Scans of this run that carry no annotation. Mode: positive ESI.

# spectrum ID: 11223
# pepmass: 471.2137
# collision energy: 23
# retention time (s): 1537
# mass/charge;height
50.9007;10
72.9472;11
174.0074;11
175.8647;12
228.9665;59
284.0565;11
386.1777;12
447.8954;11
471.2133;100
END

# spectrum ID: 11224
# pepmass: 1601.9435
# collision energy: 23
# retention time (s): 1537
# mass/charge;height
184.4002;47
202.0892;100
320.5977;47
456.2509;47
475.1371;48
746.2204;53
1367.5216;58
END

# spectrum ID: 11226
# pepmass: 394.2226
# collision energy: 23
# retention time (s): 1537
# mass/charge;height
66.2556;70
80.6812;72
86.7018;74
95.4890;73
107.5674;75
228.9586;83
228.9709;100
282.4882;69
323.0132;69
362.4821;77
END

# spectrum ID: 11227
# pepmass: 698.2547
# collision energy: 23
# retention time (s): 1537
# mass/charge;height
78.0992;58
228.9657;100
295.1041;69
307.8690;59
489.5125;61
END

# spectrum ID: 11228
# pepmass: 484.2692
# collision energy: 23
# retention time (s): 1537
# mass/charge;height
61.9072;25
112.9493;27
271.1101;32
299.9808;28
484.2755;100
END

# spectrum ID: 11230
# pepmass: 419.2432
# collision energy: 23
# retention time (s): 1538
# mass/charge;height
52.4179;90
56.0897;82
67.2911;83
83.9071;91
101.2778;98
148.7979;100
197.9395;84
263.8559;89
END

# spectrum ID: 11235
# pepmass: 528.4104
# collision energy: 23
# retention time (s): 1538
# mass/charge;height
60.0803;81
61.0468;79
219.2793;80
228.9677;100
280.7574;75
499.5014;80
END

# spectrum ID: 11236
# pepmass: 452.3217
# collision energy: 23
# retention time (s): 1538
# mass/charge;height
67.0191;80
73.8913;100
95.0330;85
107.8757;84
228.9682;79
END

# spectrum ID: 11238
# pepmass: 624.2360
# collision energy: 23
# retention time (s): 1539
# mass/charge;height
101.8800;61
120.0387;61
140.8792;55
147.0885;58
224.2864;72
228.9674;100
264.2990;62
337.2481;60
408.7875;62
533.6291;67
END

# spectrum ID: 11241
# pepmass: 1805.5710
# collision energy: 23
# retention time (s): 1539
# mass/charge;height
202.0892;100
269.2458;60
589.9868;72
753.6914;85
880.6832;73
1157.1925;73
END

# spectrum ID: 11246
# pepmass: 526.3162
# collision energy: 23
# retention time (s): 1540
# mass/charge;height
150.9744;22
202.0894;42
207.8998;23
228.9712;100
282.8309;25
407.7495;25
417.2343;26
END

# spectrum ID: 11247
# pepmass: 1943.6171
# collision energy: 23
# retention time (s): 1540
# mass/charge;height
164.9903;45
202.0892;100
660.4971;50
670.1472;48
729.0508;64
1074.4266;47
1217.0383;48
1367.1812;48
1479.0309;52
1479.4131;50
END

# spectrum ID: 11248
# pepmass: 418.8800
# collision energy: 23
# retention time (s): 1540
# mass/charge;height
50.9989;93
52.9617;84
232.1812;94
295.9250;100
302.3282;92
END

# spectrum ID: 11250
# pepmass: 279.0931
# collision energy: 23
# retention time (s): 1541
# mass/charge;height
120.9650;7
130.0743;6
174.0986;7
228.9684;9
279.0935;100
END

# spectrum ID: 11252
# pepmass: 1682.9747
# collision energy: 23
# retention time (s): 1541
# mass/charge;height
161.6197;66
179.4533;65
202.0892;100
252.2547;56
321.2323;57
367.2887;56
374.5836;67
399.0889;70
END

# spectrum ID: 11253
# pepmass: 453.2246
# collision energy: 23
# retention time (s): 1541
# mass/charge;height
62.0789;23
202.0896;46
228.9660;74
364.0775;23
369.2369;29
394.7203;25
453.2259;100
END

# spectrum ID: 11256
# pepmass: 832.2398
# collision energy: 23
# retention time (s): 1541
# mass/charge;height
221.0850;14
239.0938;11
281.0515;21
299.0627;25
355.0700;100
359.0312;10
415.0363;12
429.0918;16
436.8676;7
503.1070;14
END

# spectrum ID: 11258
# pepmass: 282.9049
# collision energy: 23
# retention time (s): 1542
# mass/charge;height
88.9783;71
103.0614;60
115.8711;61
202.0893;100
212.8124;54
228.2561;60
END

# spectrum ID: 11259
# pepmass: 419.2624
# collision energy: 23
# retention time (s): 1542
# mass/charge;height
74.0965;25
89.1037;29
115.1161;26
228.9639;100
229.9535;27
END

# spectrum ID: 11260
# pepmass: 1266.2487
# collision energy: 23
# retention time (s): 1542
# mass/charge;height
190.9034;60
202.0891;100
288.9987;54
456.9548;58
758.6385;63
848.7940;56
1088.8680;57
1137.9386;60
1139.0049;66
END

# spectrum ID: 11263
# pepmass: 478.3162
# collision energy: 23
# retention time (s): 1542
# mass/charge;height
96.8651;46
158.9862;50
202.0894;100
228.9674;71
278.8539;65
315.1125;52
END

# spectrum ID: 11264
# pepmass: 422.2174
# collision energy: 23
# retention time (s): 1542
# mass/charge;height
50.6859;86
52.8819;85
55.6302;100
59.5767;76
61.2769;97
75.2599;88
108.5958;85
117.9328;83
135.5218;75
235.8245;85
END

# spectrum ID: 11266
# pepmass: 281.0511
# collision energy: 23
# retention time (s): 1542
# mass/charge;height
55.0608;50
58.9842;45
144.0850;46
151.8158;50
281.0521;100
END

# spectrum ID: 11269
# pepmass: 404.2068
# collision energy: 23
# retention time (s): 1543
# mass/charge;height
169.9327;88
198.0066;92
204.9188;85
225.8353;79
252.7777;95
295.7659;100
343.9832;91
END

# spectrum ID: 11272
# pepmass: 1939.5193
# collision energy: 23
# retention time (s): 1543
# mass/charge;height
177.9754;56
202.0893;100
397.7522;51
454.5941;49
527.8295;49
570.3835;53
912.9884;56
1313.3729;52
1667.8755;52
1908.6172;61
END

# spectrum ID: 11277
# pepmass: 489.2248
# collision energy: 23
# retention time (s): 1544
# mass/charge;height
63.9149;6
75.0145;5
140.8292;5
148.0377;6
291.0331;5
316.7454;5
418.2260;6
489.2245;100
END

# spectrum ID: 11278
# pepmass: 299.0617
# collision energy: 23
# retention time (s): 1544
# mass/charge;height
74.9353;74
84.1002;54
111.9627;61
119.0546;53
130.0572;61
207.8658;65
225.1277;100
273.2496;54
END

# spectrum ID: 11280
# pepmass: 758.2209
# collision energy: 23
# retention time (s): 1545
# mass/charge;height
221.0847;21
239.0953;20
281.0509;37
299.0614;100
341.0179;12
355.0703;36
359.0283;30
415.0345;25
429.0878;64
503.1074;59
END

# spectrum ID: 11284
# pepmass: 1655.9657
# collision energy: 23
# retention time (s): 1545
# mass/charge;height
294.1533;81
359.2008;96
385.9436;80
688.3504;84
734.4040;100
1472.7742;86
1509.5276;91
1640.5044;86
END

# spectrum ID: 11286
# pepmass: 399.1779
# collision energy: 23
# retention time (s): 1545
# mass/charge;height
77.1064;2
109.8759;2
194.1268;2
251.3037;2
271.8568;2
279.6959;2
340.8721;2
399.1774;100
END

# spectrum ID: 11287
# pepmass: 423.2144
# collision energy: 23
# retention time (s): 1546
# mass/charge;height
74.0793;5
202.0659;12
330.9031;5
340.2708;6
345.9232;5
391.7631;5
423.2136;100
END

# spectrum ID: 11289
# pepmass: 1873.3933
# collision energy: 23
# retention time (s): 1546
# mass/charge;height
237.8714;100
255.4723;72
262.0725;75
361.8572;81
883.9528;77
1161.8423;88
END

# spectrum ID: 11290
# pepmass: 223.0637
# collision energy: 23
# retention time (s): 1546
# mass/charge;height
57.3075;13
77.4606;14
114.5547;14
143.2561;13
148.8769;14
188.2679;14
223.0637;100
END

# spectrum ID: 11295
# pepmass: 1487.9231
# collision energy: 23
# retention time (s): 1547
# mass/charge;height
202.0891;38
228.9707;100
290.3002;23
357.6849;20
421.0747;21
453.4389;19
615.5113;20
1197.7617;24
1242.7728;22
1276.2667;21
END

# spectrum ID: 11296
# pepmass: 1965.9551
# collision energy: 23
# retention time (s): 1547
# mass/charge;height
223.1863;89
228.9617;73
251.2833;66
266.5453;77
300.7324;72
329.7593;71
805.6917;73
1614.4418;100
END

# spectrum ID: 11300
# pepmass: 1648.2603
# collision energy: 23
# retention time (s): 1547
# mass/charge;height
186.1534;83
203.0704;93
215.9492;91
235.4788;88
268.6758;82
278.2770;96
304.9496;86
319.7659;85
385.8537;95
804.8779;100
END

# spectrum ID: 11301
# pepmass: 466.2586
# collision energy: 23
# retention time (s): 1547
# mass/charge;height
97.9212;40
98.9800;36
113.8696;36
179.1225;34
228.9581;99
228.9736;100
245.9351;35
END

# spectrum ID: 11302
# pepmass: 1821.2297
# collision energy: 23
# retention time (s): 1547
# mass/charge;height
202.0893;100
246.9362;46
318.0968;57
367.0750;75
516.9899;54
687.1932;53
1127.1816;59
1192.4181;61
1455.8184;56
1780.7759;58
END

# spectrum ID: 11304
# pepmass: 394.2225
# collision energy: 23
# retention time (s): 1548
# mass/charge;height
209.2033;65
215.8680;51
228.9686;100
363.2618;49
END

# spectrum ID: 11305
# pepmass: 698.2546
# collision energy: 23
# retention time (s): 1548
# mass/charge;height
221.0851;100
575.6602;87
624.4170;92
666.3647;94
END

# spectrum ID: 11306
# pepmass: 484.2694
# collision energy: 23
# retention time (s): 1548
# mass/charge;height
88.9781;96
89.9836;100
100.8873;90
102.9235;100
125.0217;92
183.9124;86
217.9119;93
386.1127;95
394.2284;100
END

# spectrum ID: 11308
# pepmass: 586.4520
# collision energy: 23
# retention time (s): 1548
# mass/charge;height
99.0845;22
166.0153;20
202.0780;100
325.1077;19
512.4297;18
END

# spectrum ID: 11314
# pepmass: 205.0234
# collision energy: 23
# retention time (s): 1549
# mass/charge;height
47.9398;7
67.0464;7
119.9094;6
126.8742;9
133.1754;8
150.8074;7
170.0387;8
202.0780;40
205.0232;100
END

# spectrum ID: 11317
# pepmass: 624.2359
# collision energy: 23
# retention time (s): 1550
# mass/charge;height
112.0716;19
128.8914;19
202.0780;100
354.6631;16
606.6212;21
END

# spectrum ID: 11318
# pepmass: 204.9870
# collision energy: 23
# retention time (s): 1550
# mass/charge;height
50.9577;11
69.9289;10
75.9070;10
88.9782;12
202.0782;39
203.0819;11
204.9872;100
END

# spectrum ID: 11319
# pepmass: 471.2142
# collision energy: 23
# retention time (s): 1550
# mass/charge;height
59.0589;12
65.0526;12
92.0990;14
104.0598;12
202.0775;75
228.9614;22
228.9753;22
254.9879;12
466.3068;13
471.2144;100
END

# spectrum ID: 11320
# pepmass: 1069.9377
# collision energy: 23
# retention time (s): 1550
# mass/charge;height
114.1493;23
120.9354;21
175.1969;21
202.0775;100
236.0505;17
445.7308;19
END

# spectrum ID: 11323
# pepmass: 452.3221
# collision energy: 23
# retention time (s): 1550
# mass/charge;height
82.9856;16
88.9782;20
202.0778;100
203.0822;18
316.2380;16
END

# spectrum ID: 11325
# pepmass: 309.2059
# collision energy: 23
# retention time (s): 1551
# mass/charge;height
65.9636;15
133.9251;13
181.8223;14
202.0780;100
228.9617;22
249.9548;13
END

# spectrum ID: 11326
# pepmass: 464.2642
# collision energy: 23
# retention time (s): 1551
# mass/charge;height
59.8943;20
69.0915;22
104.1352;20
162.8727;21
202.0779;100
203.0833;23
255.2792;24
318.0111;22
END

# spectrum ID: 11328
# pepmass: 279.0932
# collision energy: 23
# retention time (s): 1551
# mass/charge;height
51.6824;6
65.5216;7
68.3606;7
69.7484;7
75.5085;8
111.4433;6
137.4303;7
146.4406;7
279.0930;100
END

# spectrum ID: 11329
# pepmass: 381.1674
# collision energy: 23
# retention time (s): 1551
# mass/charge;height
94.8925;6
130.9211;5
158.9093;5
196.8243;5
225.7902;5
332.1755;5
381.1672;100
END

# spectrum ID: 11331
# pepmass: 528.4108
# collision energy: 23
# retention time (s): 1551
# mass/charge;height
56.9142;23
76.9437;22
130.8797;22
186.9623;26
228.9596;100
228.9748;45
END

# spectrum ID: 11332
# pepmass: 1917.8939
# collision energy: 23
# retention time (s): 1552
# mass/charge;height
303.2364;75
388.2705;78
543.6968;94
560.1005;100
608.5482;77
763.7932;88
898.9301;86
945.6591;88
961.8345;81
1722.7067;90
END

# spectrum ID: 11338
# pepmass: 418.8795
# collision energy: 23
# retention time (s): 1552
# mass/charge;height
52.0598;78
115.0192;90
124.0475;98
160.9603;82
370.8650;100
END

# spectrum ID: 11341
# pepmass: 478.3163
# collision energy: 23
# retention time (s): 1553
# mass/charge;height
50.9585;94
176.1586;84
201.9075;98
223.8127;87
226.1553;82
242.0647;100
END

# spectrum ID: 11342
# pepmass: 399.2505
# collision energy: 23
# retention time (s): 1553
# mass/charge;height
50.9380;17
62.9869;20
161.2058;20
228.9623;100
354.1526;18
END

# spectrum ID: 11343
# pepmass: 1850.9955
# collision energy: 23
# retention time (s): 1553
# mass/charge;height
202.0893;100
212.1635;56
309.5167;54
403.1679;52
479.4572;51
481.1428;53
573.0897;52
623.6321;49
803.8580;57
915.4274;62
END

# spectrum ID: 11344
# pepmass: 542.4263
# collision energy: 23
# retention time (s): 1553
# mass/charge;height
177.8410;100
195.8790;98
228.9618;95
326.0695;97
487.6516;98
END

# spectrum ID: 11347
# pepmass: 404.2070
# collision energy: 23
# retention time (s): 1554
# mass/charge;height
66.0869;29
114.1481;28
228.9577;59
228.9730;100
235.1407;28
250.9113;29
307.3191;28
385.4075;31
END

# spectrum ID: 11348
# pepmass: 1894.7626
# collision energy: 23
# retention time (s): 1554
# mass/charge;height
206.5587;55
228.9633;100
238.2667;53
313.8176;53
475.1012;59
485.0293;59
700.7010;60
1020.0605;55
1225.6238;75
1726.6072;61
END

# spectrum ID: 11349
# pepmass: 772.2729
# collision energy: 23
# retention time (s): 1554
# mass/charge;height
80.9480;100
88.9784;97
257.1109;72
462.5469;79
499.5583;86
576.8167;81
END

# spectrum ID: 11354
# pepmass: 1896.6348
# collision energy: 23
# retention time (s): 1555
# mass/charge;height
226.5684;87
228.9714;89
330.1741;83
362.5554;82
486.0797;89
502.9993;89
1419.0936;100
1623.2728;85
1713.6312;87
1841.7909;91
END

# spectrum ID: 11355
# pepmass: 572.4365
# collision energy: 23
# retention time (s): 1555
# mass/charge;height
60.9533;76
120.9656;82
176.0578;74
191.8831;79
487.7314;100
END

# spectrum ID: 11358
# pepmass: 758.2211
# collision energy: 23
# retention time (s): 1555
# mass/charge;height
225.0439;13
239.0953;21
281.0511;38
295.1030;13
299.0617;100
355.0694;50
359.0290;40
415.0374;51
429.0891;71
503.1081;61
END

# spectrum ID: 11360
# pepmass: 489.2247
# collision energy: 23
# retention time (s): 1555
# mass/charge;height
54.9092;5
133.9692;6
229.0757;5
234.7761;5
237.0361;5
489.2251;100
END

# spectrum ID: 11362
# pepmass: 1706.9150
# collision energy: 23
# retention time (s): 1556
# mass/charge;height
228.9692;99
307.3549;81
393.9875;83
978.2255;100
1112.6002;96
1201.3331;86
END

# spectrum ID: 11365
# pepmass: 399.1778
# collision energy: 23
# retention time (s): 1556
# mass/charge;height
129.9498;2
174.0221;2
222.9391;3
228.9676;3
300.3089;3
399.1776;100
END

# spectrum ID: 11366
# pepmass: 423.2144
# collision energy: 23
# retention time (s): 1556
# mass/charge;height
50.0632;4
61.9938;5
119.0245;5
168.0051;6
193.1078;5
228.9599;5
240.8083;6
243.9104;5
312.6932;5
423.2141;100
END

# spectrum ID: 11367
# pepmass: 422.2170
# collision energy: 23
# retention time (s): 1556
# mass/charge;height
50.7415;79
83.5219;78
88.9783;71
100.4432;77
110.3599;82
115.6109;73
123.6594;100
153.2757;73
241.0221;69
400.6587;82
END

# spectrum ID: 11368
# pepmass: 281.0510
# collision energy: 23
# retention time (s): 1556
# mass/charge;height
72.9353;33
73.0861;34
123.8542;34
277.0894;37
277.8938;34
281.0515;100
END

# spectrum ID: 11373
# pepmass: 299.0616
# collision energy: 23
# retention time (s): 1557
# mass/charge;height
79.0940;44
177.0545;44
202.0226;41
225.1279;100
228.9641;50
END

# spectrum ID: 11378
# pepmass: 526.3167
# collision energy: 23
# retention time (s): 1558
# mass/charge;height
66.0293;100
97.9419;95
231.9236;92
312.2552;88
377.2033;98
412.7766;94
END

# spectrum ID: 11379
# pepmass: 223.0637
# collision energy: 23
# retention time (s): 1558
# mass/charge;height
53.9547;18
61.0435;16
80.0434;21
202.0895;37
213.8530;19
218.0880;21
223.0633;100
END

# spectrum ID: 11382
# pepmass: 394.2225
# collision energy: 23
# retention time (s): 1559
# mass/charge;height
50.0187;62
158.0374;64
228.9601;100
228.9735;63
END

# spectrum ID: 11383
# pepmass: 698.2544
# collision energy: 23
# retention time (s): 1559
# mass/charge;height
77.0985;54
93.1031;56
188.1001;66
221.0845;100
228.9656;92
271.2107;65
354.2912;63
369.1203;77
510.5354;76
584.6973;56
END

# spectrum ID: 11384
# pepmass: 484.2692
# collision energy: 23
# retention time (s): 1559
# mass/charge;height
147.1506;36
154.9295;33
208.9712;35
211.9129;34
221.1377;35
228.9638;56
305.0983;42
337.2671;36
412.7027;36
484.2751;100
END

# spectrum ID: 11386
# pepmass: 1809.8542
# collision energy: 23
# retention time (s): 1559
# mass/charge;height
259.9348;78
326.2364;82
413.1269;76
613.4836;77
824.5226;82
1585.7979;100
END

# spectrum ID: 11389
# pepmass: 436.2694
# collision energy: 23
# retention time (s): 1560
# mass/charge;height
53.9545;56
68.9061;67
123.0675;66
138.9977;55
202.0893;100
326.1449;57
394.0907;57
END

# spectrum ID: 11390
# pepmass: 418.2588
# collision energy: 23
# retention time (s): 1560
# mass/charge;height
51.9884;95
63.9930;85
73.9240;100
214.1240;99
361.0663;96
396.3361;85
END

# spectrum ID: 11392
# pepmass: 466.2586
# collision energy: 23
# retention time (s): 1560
# mass/charge;height
55.0074;82
63.9828;89
80.0857;81
88.8911;100
95.0086;81
164.8174;91
215.8277;91
228.9627;96
308.7126;95
331.1352;90
END

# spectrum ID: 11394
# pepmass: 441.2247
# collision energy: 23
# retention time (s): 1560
# mass/charge;height
54.0797;3
54.9717;4
63.9058;3
86.0179;3
89.9091;3
180.9075;3
180.9175;3
228.9647;5
359.6974;4
441.2245;100
END

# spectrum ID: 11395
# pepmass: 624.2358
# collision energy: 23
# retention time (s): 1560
# mass/charge;height
88.9782;34
103.0231;33
126.0240;39
140.1172;34
141.1497;34
228.9587;79
228.9737;100
346.2501;36
361.8429;37
443.8928;37
END

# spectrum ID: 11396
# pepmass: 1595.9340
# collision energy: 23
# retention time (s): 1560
# mass/charge;height
202.0894;62
228.9576;66
228.9728;100
241.1331;36
391.4398;35
491.3300;38
499.4223;36
637.6607;43
694.0756;35
1528.8920;36
END

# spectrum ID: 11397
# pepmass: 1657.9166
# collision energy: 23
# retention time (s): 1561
# mass/charge;height
192.4954;53
228.9664;100
260.2195;52
304.4215;58
349.2986;60
602.2131;59
621.3850;59
685.9525;59
787.8083;71
897.4839;68
END

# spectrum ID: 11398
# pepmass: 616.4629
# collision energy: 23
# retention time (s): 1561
# mass/charge;height
288.2661;96
356.9154;84
360.3617;83
393.0164;100
594.3560;84
599.4362;97
END

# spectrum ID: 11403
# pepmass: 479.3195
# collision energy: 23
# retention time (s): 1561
# mass/charge;height
91.1087;73
103.9140;56
114.9386;57
146.1358;69
151.8439;70
228.9677;100
257.2560;76
END

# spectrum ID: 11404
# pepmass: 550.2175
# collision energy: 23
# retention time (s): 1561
# mass/charge;height
65.5193;82
76.3003;84
81.4860;86
94.0154;87
94.7532;89
141.4920;100
154.7271;74
166.2678;80
195.6880;75
327.1475;71
END

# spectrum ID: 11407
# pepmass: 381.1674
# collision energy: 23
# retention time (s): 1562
# mass/charge;height
52.9919;6
72.0544;6
91.9562;6
202.0893;12
219.0067;7
228.9587;19
228.9744;13
231.9291;7
336.7970;7
381.1671;100
END

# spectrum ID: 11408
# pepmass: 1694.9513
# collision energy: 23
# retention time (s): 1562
# mass/charge;height
367.2766;77
368.0508;71
1446.3313;82
1451.1257;100
1648.1433;85
END

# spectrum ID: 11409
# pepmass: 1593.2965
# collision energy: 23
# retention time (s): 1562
# mass/charge;height
151.9477;18
170.3866;28
228.9666;100
274.1520;24
275.5182;25
596.0131;20
759.2127;23
778.6172;23
1036.5305;23
END

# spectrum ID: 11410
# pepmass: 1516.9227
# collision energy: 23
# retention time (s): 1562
# mass/charge;height
176.3439;52
190.0438;58
202.0892;100
206.4895;51
219.7350;55
246.8304;57
369.5510;65
950.4627;57
983.2181;66
1020.4277;64
END

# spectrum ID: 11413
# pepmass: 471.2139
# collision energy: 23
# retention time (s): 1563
# mass/charge;height
52.9881;16
72.9423;17
179.0173;17
186.0785;16
287.7137;15
377.0417;19
407.1191;19
420.2319;18
471.2136;100
END

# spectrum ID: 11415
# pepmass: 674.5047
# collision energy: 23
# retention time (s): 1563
# mass/charge;height
99.0743;17
110.9937;17
148.9289;19
150.9768;17
228.9691;100
348.1100;18
442.1366;17
538.1865;16
636.2277;17
END

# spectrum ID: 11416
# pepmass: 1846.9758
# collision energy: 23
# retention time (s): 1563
# mass/charge;height
173.9382;79
179.0289;76
387.5935;86
556.3427;100
837.4411;94
841.7286;85
END

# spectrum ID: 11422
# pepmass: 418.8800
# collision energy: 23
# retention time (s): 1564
# mass/charge;height
79.8788;18
81.0641;15
156.1355;17
202.0774;100
264.8766;18
416.0563;17
END

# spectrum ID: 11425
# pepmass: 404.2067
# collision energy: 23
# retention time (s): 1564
# mass/charge;height
57.0147;25
88.9783;26
103.1326;25
135.1173;24
200.8577;25
202.0779;100
217.8309;23
278.7466;22
END

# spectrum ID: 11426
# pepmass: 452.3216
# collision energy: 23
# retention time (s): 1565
# mass/charge;height
58.0003;16
73.9368;17
93.9337;18
96.9197;21
142.9150;17
152.1402;18
202.0777;100
228.9662;93
271.8938;16
349.9489;18
END

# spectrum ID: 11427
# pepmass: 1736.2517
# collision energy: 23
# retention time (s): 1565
# mass/charge;height
172.6891;17
202.0779;100
224.2579;16
228.9658;93
687.1695;18
745.4414;17
1053.5713;18
1315.5868;22
END

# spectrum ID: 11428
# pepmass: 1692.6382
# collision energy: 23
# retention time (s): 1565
# mass/charge;height
169.0184;22
202.0781;100
233.0085;23
634.4703;25
643.3806;27
END

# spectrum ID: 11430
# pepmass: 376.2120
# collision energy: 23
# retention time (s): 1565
# mass/charge;height
55.0604;16
158.8661;14
202.0775;100
207.2364;16
239.8810;14
277.2717;14
345.2020;17
END

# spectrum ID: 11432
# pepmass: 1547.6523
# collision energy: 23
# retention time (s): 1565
# mass/charge;height
151.8321;20
156.7479;21
165.6916;22
199.5783;25
202.0781;100
356.0276;24
495.5766;23
637.7328;21
1422.9791;24
END

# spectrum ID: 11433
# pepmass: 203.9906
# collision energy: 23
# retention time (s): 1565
# mass/charge;height
137.9692;16
190.0406;13
196.1363;15
202.0778;98
203.9907;100
END

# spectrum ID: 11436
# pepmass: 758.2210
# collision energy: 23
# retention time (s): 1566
# mass/charge;height
202.0780;30
221.0850;19
239.0955;18
281.0510;29
299.0618;100
355.0697;32
359.0284;31
415.0365;44
429.0890;53
503.1075;53
END

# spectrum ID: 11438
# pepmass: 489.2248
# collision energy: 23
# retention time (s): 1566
# mass/charge;height
123.9103;5
202.0782;24
228.9701;6
341.8534;5
418.9936;6
453.7360;6
489.2253;100
END

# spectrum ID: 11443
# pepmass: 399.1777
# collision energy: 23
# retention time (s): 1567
# mass/charge;height
55.8911;2
68.0250;2
100.9010;2
130.0083;2
228.9687;3
251.3001;2
399.1775;100
END

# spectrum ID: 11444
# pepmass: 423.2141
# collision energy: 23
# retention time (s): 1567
# mass/charge;height
75.1038;5
228.9646;7
312.7826;5
324.7563;5
420.0336;5
420.6795;5
423.2136;100
END

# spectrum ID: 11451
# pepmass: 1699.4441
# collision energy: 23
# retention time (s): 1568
# mass/charge;height
162.4752;47
166.4170;47
202.0658;100
228.9687;50
341.6662;49
391.7329;47
445.4642;48
1081.2670;45
1281.3927;67
1538.8009;50
END

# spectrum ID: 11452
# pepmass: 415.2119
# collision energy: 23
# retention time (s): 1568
# mass/charge;height
64.0273;92
209.0442;91
220.1045;100
260.8035;85
330.7828;82
333.7288;84
344.9768;96
END

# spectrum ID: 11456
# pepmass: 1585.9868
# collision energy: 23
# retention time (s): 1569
# mass/charge;height
182.9072;87
287.9951;90
404.2320;96
680.5778;87
924.2590;91
980.8820;100
1234.3268;86
1354.9663;94
1453.0345;94
1555.1038;91
END

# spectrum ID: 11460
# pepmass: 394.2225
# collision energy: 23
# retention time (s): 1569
# mass/charge;height
54.0261;42
68.8819;36
78.0238;44
206.0514;39
228.9681;100
272.1197;37
292.0780;40
297.0933;48
END

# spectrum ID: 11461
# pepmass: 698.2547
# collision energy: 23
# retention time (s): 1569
# mass/charge;height
74.9577;62
125.9152;64
148.9264;68
228.9647;90
239.0966;100
349.2986;65
374.4462;66
535.0283;66
627.1658;65
690.5494;69
END

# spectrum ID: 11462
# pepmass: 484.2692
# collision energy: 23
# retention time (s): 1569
# mass/charge;height
66.0839;30
259.2967;36
441.0779;30
484.2749;100
END

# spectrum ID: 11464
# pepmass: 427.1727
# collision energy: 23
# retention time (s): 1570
# mass/charge;height
88.9781;23
202.0894;30
318.2282;20
427.1724;100
END

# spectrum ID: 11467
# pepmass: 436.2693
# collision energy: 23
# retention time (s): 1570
# mass/charge;height
106.0931;100
139.8290;75
159.0672;80
228.9642;94
358.1785;76
END

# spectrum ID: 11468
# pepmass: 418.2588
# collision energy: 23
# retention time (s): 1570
# mass/charge;height
52.3140;55
66.9190;63
100.5310;52
129.5636;51
135.3724;49
202.0894;100
306.7380;57
END

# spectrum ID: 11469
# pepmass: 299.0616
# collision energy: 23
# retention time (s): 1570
# mass/charge;height
61.8899;54
225.1271;100
228.9649;86
END

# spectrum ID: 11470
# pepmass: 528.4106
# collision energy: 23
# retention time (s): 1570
# mass/charge;height
69.8892;84
155.1752;81
167.8412;90
228.9646;100
231.0517;88
326.4018;96
374.3369;84
384.7208;88
507.4508;87
END

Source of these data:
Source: Homo sapiens
Instrument: Thermo Orbitrap Exploris 240
Preparation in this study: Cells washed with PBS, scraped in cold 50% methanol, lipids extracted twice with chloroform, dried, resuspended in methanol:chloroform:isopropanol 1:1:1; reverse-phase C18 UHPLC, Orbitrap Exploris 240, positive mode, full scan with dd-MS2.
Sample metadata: treatment: HCMV infection (TB40/E-GFP); time: 72 hours post infection; strain: HFF-hTERT fibroblasts; material: cultured fibroblast cells
Project: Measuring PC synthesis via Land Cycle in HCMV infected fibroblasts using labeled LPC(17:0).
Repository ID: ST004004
